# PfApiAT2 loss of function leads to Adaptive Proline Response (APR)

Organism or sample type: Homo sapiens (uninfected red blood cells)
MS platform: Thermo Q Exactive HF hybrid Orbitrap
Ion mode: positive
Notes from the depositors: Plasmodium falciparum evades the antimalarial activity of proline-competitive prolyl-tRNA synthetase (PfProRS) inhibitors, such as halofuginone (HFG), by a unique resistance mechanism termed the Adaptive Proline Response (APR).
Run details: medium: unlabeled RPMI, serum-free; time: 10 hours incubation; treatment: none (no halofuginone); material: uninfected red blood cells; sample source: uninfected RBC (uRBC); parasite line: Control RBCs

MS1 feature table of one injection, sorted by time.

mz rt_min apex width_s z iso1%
130.154 6.00 3.9e5 2 - -
530.287 6.01 1.5e6 3 1 29
684.162 6.01 9.5e5 30 - -
107.070 6.01 3.6e5 84 - -
80.948 6.01 3.4e5 5 - -
218.211 6.01 2.8e5 10 - -
214.079 6.02 3.0e5 17 - -
214.079 6.03 2.9e5 5 - -
565.353 6.03 2.7e5 8 - -
353.221 6.04 3.1e5 6 - -
295.287 6.05 7.4e5 1 - -
711.200 6.05 6.6e5 1 1 45
669.179 6.05 5.5e5 1 - -
224.113 6.05 4.4e5 3 - -
297.284 6.05 2.9e5 1 - -
230.140 6.05 2.3e6 14 1 18
147.076 6.05 1.7e6 17 - -
104.107 6.05 1.1e6 1 - -
651.144 6.05 4.5e5 1 - -
228.196 6.05 4.1e5 1 - -
601.439 6.06 3.4e5 4 2 84
186.213 6.06 1.1e6 8 - -
114.092 6.07 3.3e5 110 - -
187.218 6.08 4.5e5 1 - -
203.139 6.08 1.2e6 6 1 11
130.164 6.08 5.2e5 7 - -
83.060 6.09 8.1e5 8 - -
637.467 6.11 8.6e5 3 2 74
697.210 6.11 1.7e6 1 1 42
187.218 6.11 4.7e5 1 - -
130.155 6.11 3.6e5 3 - -
228.196 6.11 3.1e5 1 - -
102.128 6.12 1.7e6 5 - -
83.060 6.12 1.1e6 3 - -
103.956 6.12 5.5e5 2 - -
277.089 6.12 5.3e5 7 1 12
365.105 6.12 5.0e5 9 - -
130.164 6.12 3.3e5 4 - -
126.022 6.13 1.3e6 2 - -
121.966 6.13 7.8e5 5 - -
103.956 6.13 6.3e5 4 - -
105.954 6.13 3.7e5 5 - -
123.964 6.14 3.7e5 6 - -
353.935 6.14 2.6e5 5 - -
147.076 6.14 2.1e6 1 - -
298.310 6.15 8.2e5 17 - -
187.144 6.15 3.1e5 6 - -
214.085 6.15 4.5e5 3 - -
437.235 6.15 2.9e5 6 1 23
163.133 6.16 1.6e6 40 - -
186.214 6.16 8.2e5 9 - -
432.280 6.16 5.3e5 6 - -
187.218 6.16 4.6e5 3 - -
147.076 6.16 2.0e6 1 - -
102.128 6.16 1.9e6 4 - -
228.196 6.16 8.5e5 1 - -
711.200 6.16 7.5e5 2 - -
118.086 6.16 6.4e5 2 - -
409.409 6.16 3.5e5 2 1 24
101.071 6.16 6.2e5 28 - -
100.112 6.16 2.8e5 17 - -
623.451 6.18 3.1e5 4 2 74
369.383 6.18 1.1e6 4 - -
218.211 6.19 2.7e5 7 - -
370.386 6.20 3.2e5 3 1 14
124.087 6.20 2.1e6 3 - -
169.986 6.20 5.0e5 6 - -
214.085 6.20 4.1e5 2 - -
338.341 6.20 2.6e5 1 - -
697.209 6.20 2.6e5 2 - -
530.324 6.20 8.5e5 3 1 35
186.213 6.20 7.5e5 5 - -
148.004 6.21 4.5e5 6 - -
102.128 6.22 2.1e6 5 - -
526.293 6.23 4.3e5 3 1 32
659.982 6.23 3.6e5 4 - -
528.308 6.24 6.4e5 3 1 33
697.209 6.24 1.1e6 1 - -
104.107 6.24 8.9e5 1 - -
408.415 6.24 3.0e5 1 - -
659.480 6.24 4.6e5 4 - -
102.128 6.25 1.9e6 2 - -
300.325 6.25 3.6e5 21 - -
524.274 6.25 3.2e5 3 1 26
114.066 6.26 3.1e5 5 - -
272.258 6.26 3.1e5 15 - -
214.100 6.26 2.7e5 4 - -
107.070 6.28 3.1e5 71 - -
409.409 6.28 2.5e5 6 - -
144.982 6.29 1.8e6 2 - -
163.133 6.29 1.5e6 44 - -
102.128 6.30 2.3e6 2 - -
186.213 6.30 7.0e5 14 - -
83.060 6.31 1.5e6 12 - -
147.076 6.31 1.1e6 2 - -
101.071 6.31 7.2e5 8 - -
247.166 6.31 3.6e5 11 - -
141.958 6.31 9.0e5 5 - -
172.956 6.31 3.9e5 3 - -
159.969 6.31 3.3e5 4 - -
80.948 6.31 2.7e5 7 - -
131.930 6.31 2.6e5 3 - -
338.341 6.32 9.0e5 2 - -
697.209 6.32 8.9e5 3 1 42
104.107 6.32 8.4e5 3 1 6
711.200 6.32 3.9e5 4 1 42
228.195 6.32 2.7e5 1 - -
482.324 6.33 1.8e6 3 1 26
101.071 6.33 7.0e5 1 - -
100.112 6.33 2.8e5 7 - -
681.994 6.34 2.9e5 4 1 31
101.071 6.35 7.7e5 1 - -
540.499 6.35 3.1e5 3 1 39
124.087 6.36 2.5e6 9 - -
108.081 6.36 8.1e5 2 - -
480.308 6.36 4.6e5 3 - -
681.493 6.36 4.0e5 4 1 42
369.084 6.36 3.2e5 14 - -
144.138 6.36 3.1e5 18 - -
214.079 6.37 2.9e5 35 - -
144.982 6.38 1.7e6 6 - -
165.113 6.39 1.2e6 19 1 12
182.985 6.39 9.9e5 2 - -
108.081 6.39 9.0e5 4 1 9
697.209 6.39 6.9e5 1 - -
172.956 6.39 5.3e5 2 - -
208.119 6.39 4.8e5 4 - -
711.200 6.39 4.8e5 1 - -
118.086 6.39 4.4e5 10 - -
282.206 6.39 3.2e5 6 1 22
478.292 6.39 3.1e5 3 1 25
131.930 6.39 3.1e5 2 - -
120.102 6.39 3.0e5 2 - -
175.071 6.39 2.5e5 12 - -
454.292 6.39 8.6e5 3 1 23
187.218 6.39 3.0e5 4 - -
104.107 6.40 1.6e6 2 1 5
186.214 6.40 6.3e5 1 - -
202.155 6.40 3.2e5 2 - -
136.061 6.40 3.1e5 1 - -
80.948 6.40 2.9e5 4 - -
116.071 6.40 2.5e5 2 - -
111.092 6.40 2.5e5 19 - -
146.154 6.41 7.9e5 23 - -
139.123 6.41 5.8e5 11 1 10
187.218 6.42 3.1e5 2 - -
186.213 6.43 6.9e5 11 - -
476.306 6.43 4.6e5 6 1 26
144.982 6.44 1.5e6 9 - -
101.071 6.44 1.3e6 6 - -
83.060 6.44 1.2e6 7 - -
131.163 6.45 6.3e5 1 - -
181.026 6.45 3.4e5 9 - -
186.215 6.45 5.8e5 9 - -
285.289 6.45 2.8e5 4 1 24
100.112 6.45 2.8e5 5 - -
703.506 6.46 2.9e5 5 2 85
125.107 6.46 5.8e5 7 1 10
143.154 6.47 3.5e5 29 - -
147.076 6.47 1.8e6 1 - -
141.958 6.47 7.2e5 1 - -
118.086 6.47 5.1e5 9 - -
172.956 6.47 5.1e5 2 - -
202.155 6.47 4.2e5 1 - -
131.930 6.47 4.1e5 1 - -
120.102 6.47 3.2e5 1 - -
223.988 6.48 2.6e5 5 - -
156.138 6.48 3.4e5 7 1 18
141.958 6.49 6.1e5 6 - -
146.165 6.49 4.4e5 15 1 12
125.090 6.49 4.2e5 10 - -
100.112 6.49 3.3e5 7 1 11
182.985 6.49 8.1e5 6 1 8
164.092 6.49 7.4e5 8 1 9
202.155 6.49 3.0e5 1 - -
80.948 6.49 2.9e5 4 - -
87.055 6.49 2.8e5 7 - -
171.185 6.50 3.0e5 32 - -
108.081 6.50 6.3e5 4 - -
116.107 6.50 3.0e5 14 - -
160.023 6.51 3.2e5 94 - -
101.071 6.51 2.0e6 2 - -
171.149 6.51 7.3e5 9 1 11
147.076 6.52 1.5e6 3 - -
108.081 6.52 6.6e5 2 - -
115.070 6.54 6.5e5 1 - -
87.055 6.54 2.9e5 4 - -
697.209 6.54 6.0e5 3 1 35
711.200 6.54 3.7e5 6 1 39
186.218 6.55 8.9e5 5 - -
214.085 6.55 4.0e5 4 - -
780.632 6.56 3.0e5 4 1 61
792.588 6.56 1.1e6 6 1 57
721.229 6.56 6.1e5 5 1 44
456.404 6.56 5.3e5 2 1 25
790.572 6.56 4.5e5 3 1 59
780.588 6.56 2.7e5 2 1 67
754.616 6.56 2.6e5 4 1 51
476.373 6.57 7.9e5 3 1 32
147.076 6.57 1.5e6 6 - -
